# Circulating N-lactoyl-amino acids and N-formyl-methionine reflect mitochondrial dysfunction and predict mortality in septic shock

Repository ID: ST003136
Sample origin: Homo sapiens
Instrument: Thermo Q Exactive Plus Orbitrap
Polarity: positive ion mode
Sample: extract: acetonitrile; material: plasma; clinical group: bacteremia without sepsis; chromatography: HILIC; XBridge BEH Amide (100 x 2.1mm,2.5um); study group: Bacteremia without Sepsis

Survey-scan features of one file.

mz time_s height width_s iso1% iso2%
145.061 293 6.4e4 11 - -
119.086 293 6.4e4 14 - -
318.181 293 6.3e4 7 - -
641.317 293 6.1e4 6 - -
93.021 293 5.8e4 17 - -
507.144 293 5.4e4 5 - -
172.097 293 5.4e4 13 - -
136.062 293 4.4e4 12 - -
222.097 293 3.7e4 12 - -
395.195 293 3.4e4 6 - -
243.101 294 8.1e5 6 - -
398.033 294 5.0e5 5 - -
104.082 294 4.5e5 6 - -
130.050 294 3.6e5 6 - -
218.092 294 2.1e5 8 - -
187.071 294 2.0e5 5 - -
273.018 294 1.9e5 5 - -
108.011 294 1.8e5 6 - -
118.073 294 1.7e5 14 - -
99.067 294 1.4e5 9 - -
118.102 294 1.4e5 6 - -
167.049 294 1.3e5 8 - -
188.128 294 1.2e5 6 - -
127.021 294 1.1e5 5 - -
747.110 294 1.1e5 5 - -
224.095 294 7.7e4 11 - -
120.102 294 7.6e4 5 - -
473.995 294 7.0e4 5 - -
307.096 294 5.5e4 6 - -
495.977 294 5.3e4 5 - -
130.159 294 5.3e4 14 - -
127.019 294 5.3e4 5 - -
133.097 294 5.0e4 9 - -
162.112 294 4.8e4 11 - -
154.061 294 3.6e4 7 - -
340.060 294 3.4e4 8 - -
145.134 296 6.0e5 6 - -
381.106 296 4.4e5 5 - -
316.137 296 4.4e5 6 - -
322.157 296 4.3e5 6 - -
85.028 296 4.0e5 6 - -
420.015 296 3.5e5 5 - -
199.001 296 2.9e5 56 - -
294.155 296 2.8e5 7 - -
171.076 296 2.7e5 6 - -
397.080 296 2.6e5 4 - -
300.175 296 2.6e5 6 - -
316.982 296 2.3e5 6 - -
475.064 296 2.0e5 6 - -
441.997 296 1.5e5 5 - -
307.026 296 1.4e5 6 - -
200.997 296 1.1e5 56 - -
328.067 296 1.1e5 6 - -
163.978 296 8.2e4 5 - -
337.109 296 7.9e4 7 - -
131.081 296 7.9e4 9 - -
181.046 296 7.7e4 8 - -
157.975 296 7.3e4 20 - -
286.107 296 7.1e4 5 - -
171.113 296 6.8e4 8 - -
135.081 296 6.0e4 14 - -
174.014 296 5.9e4 6 - -
196.023 297 7.7e5 11 - -
154.047 297 6.6e5 5 - -
114.055 297 4.5e5 6 - -
86.060 297 2.7e5 8 - -
350.049 297 2.6e5 9 - -
185.960 297 2.1e5 8 - -
184.091 297 2.0e5 8 - -
132.066 297 1.6e5 6 - -
188.176 297 1.3e5 26 - -
360.112 297 1.0e5 11 - -
408.007 297 8.9e4 7 - -
497.046 297 8.6e4 5 - -
198.022 297 8.3e4 5 - -
375.098 297 5.8e4 7 - -
189.031 297 5.0e4 5 - -
145.049 298 4.5e5 4 - -
162.050 298 3.1e5 11 - -
171.982 298 6.5e4 6 - -
407.239 299 6.5e5 5 - -
128.954 299 4.5e5 6 - -
104.992 299 4.0e5 9 - -
102.091 299 3.3e5 33 - -
208.140 299 2.9e5 7 - -
242.079 299 2.0e5 6 - -
228.010 299 1.4e5 8 - -
246.095 300 4.4e5 6 - -
252.115 300 3.3e5 5 - -
184.058 300 1.8e5 5 - -
230.152 300 1.5e5 5 - -
147.121 300 1.1e5 5 - -
146.081 300 6.6e4 18 - -
167.031 301 6.8e5 7 - -
197.090 301 6.4e5 6 - -
251.136 301 3.5e5 6 - -
84.081 301 3.4e5 12 - -
430.161 301 2.5e5 9 29 -
419.104 301 2.0e5 5 - -
386.124 301 1.7e5 9 - -
95.060 301 1.4e5 9 - -
413.083 301 1.4e5 11 - -
140.068 303 8.2e5 7 - -
443.166 303 6.7e5 8 29 -
217.056 303 4.2e5 5 - -
231.134 303 2.5e5 6 - -
408.074 303 2.4e5 9 - -
204.030 303 2.1e5 7 - -
414.094 303 1.9e5 7 - -
501.199 303 1.9e5 11 - -
286.119 303 1.8e5 7 - -
289.071 303 1.5e5 9 - -
288.087 303 1.3e5 12 - -
330.098 303 1.0e5 12 - -
169.058 303 9.9e4 7 - -
116.755 303 9.9e4 8 - -
115.392 303 9.7e4 8 - -
265.116 303 7.5e4 7 - -
261.077 303 7.0e4 7 - -
457.161 303 6.8e4 11 - -
359.124 304 4.2e5 15 24 -
157.097 304 2.9e5 8 - -
199.069 304 1.8e5 5 - -
98.060 304 1.7e5 7 - -
288.155 304 1.7e5 5 - -
388.132 304 1.7e5 7 - -
541.083 304 1.6e5 6 - -
572.235 304 1.2e5 12 - -
128.107 304 1.1e5 33 - -
98.035 304 7.1e4 6 - -
92.037 304 6.8e4 14 - -
193.099 304 6.7e4 14 - -
391.102 305 5.8e5 19 18 -
182.048 305 5.2e5 7 - -
403.142 305 3.8e5 19 - -
102.055 305 3.4e5 7 - -
643.379 305 3.3e5 5 49 -
227.083 305 3.1e5 7 - -
249.096 305 3.1e5 14 - -
245.150 305 2.9e5 18 - -
396.126 305 2.4e5 19 - -
294.155 305 2.2e5 6 - -
390.105 305 2.1e5 18 - -
394.153 305 1.8e5 6 - -
486.187 305 1.7e5 6 - -
223.966 305 1.6e5 5 - -
227.045 305 1.6e5 10 - -
218.092 305 1.4e5 6 - -
174.124 305 1.3e5 6 - -
187.079 305 1.2e5 13 - -
402.146 305 1.0e5 18 - -
115.062 305 1.0e5 5 - -
243.134 305 1.0e5 19 - -
219.019 305 8.4e4 9 - -
234.125 305 7.7e4 9 - -
236.103 305 7.6e4 7 - -
230.133 305 6.4e4 6 - -
521.052 305 6.3e4 12 - -
99.092 305 5.4e4 9 - -
81.053 305 4.6e4 60 - -
648.335 306 8.3e5 6 29 -
165.055 306 5.5e5 12 - -
136.076 306 5.3e5 12 - -
152.071 306 4.8e5 12 - -
221.063 306 3.9e5 7 - -
261.088 306 3.4e5 6 - -
239.106 306 2.8e5 13 - -
359.135 306 2.1e5 8 - -
123.044 306 1.4e5 10 - -
160.060 306 1.1e5 10 - -
315.087 306 6.9e4 9 - -
346.009 306 6.8e4 9 - -
76.039 306 6.4e4 33 - -
80.948 307 8.0e5 13 - -
626.353 307 5.2e5 5 31 -
161.128 307 5.2e5 20 - -
188.128 307 5.1e5 9 - -
198.088 307 3.8e5 5 - -
243.095 307 3.7e5 5 - -
150.077 307 2.1e5 5 - -
670.317 307 1.7e5 5 - -
96.922 307 1.4e5 13 - -
202.955 307 1.1e5 14 - -
261.012 307 9.8e4 12 - -
208.970 307 9.0e4 14 - -
103.050 307 9.0e4 9 - -
225.207 307 4.9e4 21 - -
117.068 308 5.7e5 7 - -
89.042 308 5.5e5 7 - -
204.087 308 4.7e5 7 - -
221.113 308 2.2e5 6 - -
138.055 308 2.0e5 6 - -
186.076 308 1.7e5 7 - -
126.055 308 1.5e5 12 - -
241.129 308 1.3e5 7 - -
270.131 308 1.3e5 6 - -
133.061 308 1.2e5 7 - -
115.050 308 1.1e5 15 - -
196.865 308 5.4e4 8 - -
100.039 308 4.9e4 25 - -
177.033 310 7.5e5 6 7 -
87.045 310 8.6e4 7 - -
133.032 310 8.4e4 9 - -
320.967 310 4.4e4 8 - -
145.050 311 7.8e5 10 6 -
312.111 311 7.6e5 5 - -
318.131 311 7.6e5 5 - -
151.070 311 6.5e5 9 - -
116.067 311 5.8e5 7 - -
162.076 311 5.4e5 12 - -
97.028 311 4.1e5 10 - -
163.060 311 4.1e5 10 - -
127.039 311 3.9e5 10 - -
102.045 311 3.4e5 7 - -
150.058 311 3.1e5 10 - -
203.114 311 2.8e5 10 - -
120.081 311 2.8e5 12 - -
169.080 311 2.5e5 9 - -
133.059 311 2.4e5 9 - -
144.066 311 1.9e5 14 - -
111.055 311 1.6e5 18 - -
109.029 311 1.6e5 7 - -
392.166 311 1.4e5 10 - -
185.103 311 1.4e5 6 - -
269.074 311 1.3e5 5 - -
111.020 311 1.2e5 10 - -
150.086 311 1.0e5 8 - -
115.049 311 1.0e5 6 - -
371.125 311 9.4e4 7 - -
146.081 311 9.3e4 7 - -
415.132 311 9.1e4 14 - -
224.113 311 9.1e4 12 - -
96.044 311 8.8e4 12 - -
133.097 311 7.0e4 18 - -
410.176 311 6.5e4 5 - -
139.988 311 5.8e4 8 - -
137.079 311 4.8e4 7 - -
334.093 311 4.2e4 9 - -
104.061 311 4.2e4 6 - -
108.044 311 3.8e4 15 - -
132.102 312 7.6e5 8 7 -
317.056 312 6.5e5 20 12 -
166.086 312 5.2e5 13 - -
147.076 312 4.2e5 16 - -
130.050 312 3.7e5 16 - -
168.096 312 3.6e5 12 - -
339.038 312 2.7e5 12 - -
281.164 312 2.2e5 5 - -
144.982 312 1.6e5 19 - -
203.102 312 1.5e5 9 - -
370.063 312 1.5e5 5 - -
337.143 312 1.5e5 15 - -
246.170 312 1.2e5 5 - -
196.082 312 1.2e5 8 - -
519.101 312 1.2e5 12 - -
188.071 312 1.2e5 7 - -
178.071 312 1.1e5 6 - -
146.980 312 1.1e5 29 - -
365.105 312 9.1e4 8 - -
99.044 312 8.3e4 8 - -
271.074 312 7.6e4 8 - -
89.035 312 7.5e4 14 - -
202.102 312 7.4e4 10 - -
408.179 312 7.1e4 8 - -
109.060 312 6.3e4 6 - -
124.039 312 5.7e4 13 - -
409.112 312 5.4e4 8 - -
115.087 312 5.0e4 17 - -
349.018 312 4.9e4 7 - -
364.142 312 3.8e4 7 - -
346.020 312 3.5e4 7 - -
126.091 312 3.0e4 6 - -
132.066 313 6.4e5 5 - -
80.050 313 5.5e5 22 - -
555.053 313 5.1e5 6 - -
254.088 313 4.3e5 6 - -
259.005 313 4.2e5 5 - -
148.097 313 4.0e5 11 - -
82.945 313 2.7e5 13 - -
285.116 313 2.0e5 6 - -
277.090 313 1.9e5 6 - -
421.151 313 1.4e5 6 - -
164.092 313 1.3e5 8 - -
188.092 313 1.3e5 7 - -
105.068 313 1.2e5 6 - -
339.075 313 9.6e4 6 - -
525.121 313 9.0e4 12 - -
529.139 313 7.8e4 7 - -
431.165 313 7.4e4 11 - -
402.054 313 6.6e4 7 - -
203.024 313 5.9e4 8 - -
216.098 313 4.6e4 7 - -
327.008 313 3.8e4 14 - -
179.049 314 3.6e5 5 - -
276.070 314 1.9e5 7 - -
226.071 314 8.5e4 5 - -
112.051 314 5.0e4 17 - -
314.147 314 4.4e4 18 - -
225.145 314 3.4e4 8 - -
291.087 314 2.9e4 7 - -
263.074 315 6.2e5 8 9 -
127.050 315 5.4e5 6 - -
268.052 315 3.7e5 5 - -
344.134 315 3.4e5 6 - -
366.116 315 3.2e5 5 - -
350.154 315 3.1e5 5 - -
270.958 315 2.8e5 5 - -
372.136 315 2.7e5 5 - -
146.092 315 2.3e5 7 - -
248.976 315 2.3e5 4 - -
413.141 315 1.4e5 5 - -
263.056 315 1.1e5 8 - -
107.967 315 5.7e4 13 - -
89.071 315 5.4e4 41 - -
120.056 315 4.5e4 14 - -
246.091 317 6.4e5 5 - -
147.113 317 3.1e5 10 - -
307.026 317 2.6e5 8 - -
291.106 317 2.4e5 5 - -
313.046 317 2.4e5 8 - -
128.071 317 1.9e5 19 - -
205.118 317 1.9e5 7 - -
334.139 317 1.8e5 6 - -
132.077 317 1.5e5 6 - -
125.071 317 1.5e5 17 - -
81.045 317 1.3e5 12 - -
224.095 317 1.3e5 12 - -
174.087 317 1.2e5 17 - -
215.139 317 1.2e5 19 - -
318.095 317 1.1e5 6 - -
208.089 317 1.1e5 11 - -
307.138 317 1.1e5 5 - -
289.071 317 1.0e5 8 - -
210.073 317 9.7e4 18 - -
324.115 317 9.6e4 5 - -
191.103 317 9.3e4 7 - -
312.050 317 6.3e4 7 - -
507.066 317 6.2e4 5 - -
172.072 317 5.6e4 15 - -
136.062 317 4.8e4 17 - -
255.101 317 3.4e4 7 - -
347.095 317 3.1e4 6 - -
158.081 317 2.9e4 6 - -
82.053 317 2.8e4 7 - -
191.018 318 5.7e5 5 - -
381.028 318 4.9e5 5 - -
134.081 318 4.7e5 11 - -
156.077 318 3.5e5 13 - -
202.069 318 3.1e5 8 - -
157.109 318 2.5e5 6 - -
110.071 318 1.4e5 11 - -
190.107 318 1.4e5 11 - -
170.092 318 1.1e5 14 - -
194.102 318 1.0e5 17 - -
697.077 318 9.0e4 5 - -
254.026 318 8.9e4 5 - -
267.120 318 8.4e4 7 - -
306.030 318 8.3e4 8 - -
73.076 318 5.2e4 15 - -
72.044 318 4.7e4 43 - -
281.030 318 4.2e4 6 - -
126.066 318 4.1e4 8 - -
138.066 318 4.0e4 14 - -
76.076 318 3.7e4 6 - -
392.288 318 3.7e4 7 - -
155.070 318 3.7e4 7 - -
230.140 318 3.7e4 13 - -
154.061 318 3.3e4 7 - -
277.083 318 3.2e4 6 - -
157.975 318 2.8e4 6 - -
112.076 318 2.7e4 7 - -
114.091 319 5.5e5 37 7 -
295.129 319 5.3e5 5 - -
131.118 319 4.7e5 8 - -
403.010 319 3.1e5 5 - -
75.055 319 2.6e5 13 - -
346.222 319 2.5e5 6 - -
233.063 319 2.3e5 5 - -
417.198 319 1.6e5 5 - -
349.073 319 1.1e5 5 - -
120.066 319 1.1e5 14 - -
355.093 319 1.0e5 5 - -
586.049 319 7.4e4 5 - -
252.143 319 7.3e4 5 - -
261.077 319 5.7e4 7 - -
173.128 319 5.5e4 7 - -
172.097 319 4.4e4 14 - -
228.232 319 3.9e4 11 - -
287.050 319 3.0e4 6 - -
171.169 319 2.5e4 7 - -
413.096 320 3.9e5 5 - -
183.074 320 3.2e5 6 - -
93.065 320 2.6e5 5 - -
407.076 320 2.3e5 4 - -
128.954 320 1.8e5 5 - -
344.207 320 1.5e5 10 - -
117.066 320 1.5e5 7 - -
104.992 320 1.1e5 8 - -
187.144 320 9.9e4 7 - -
190.119 320 7.5e4 5 - -
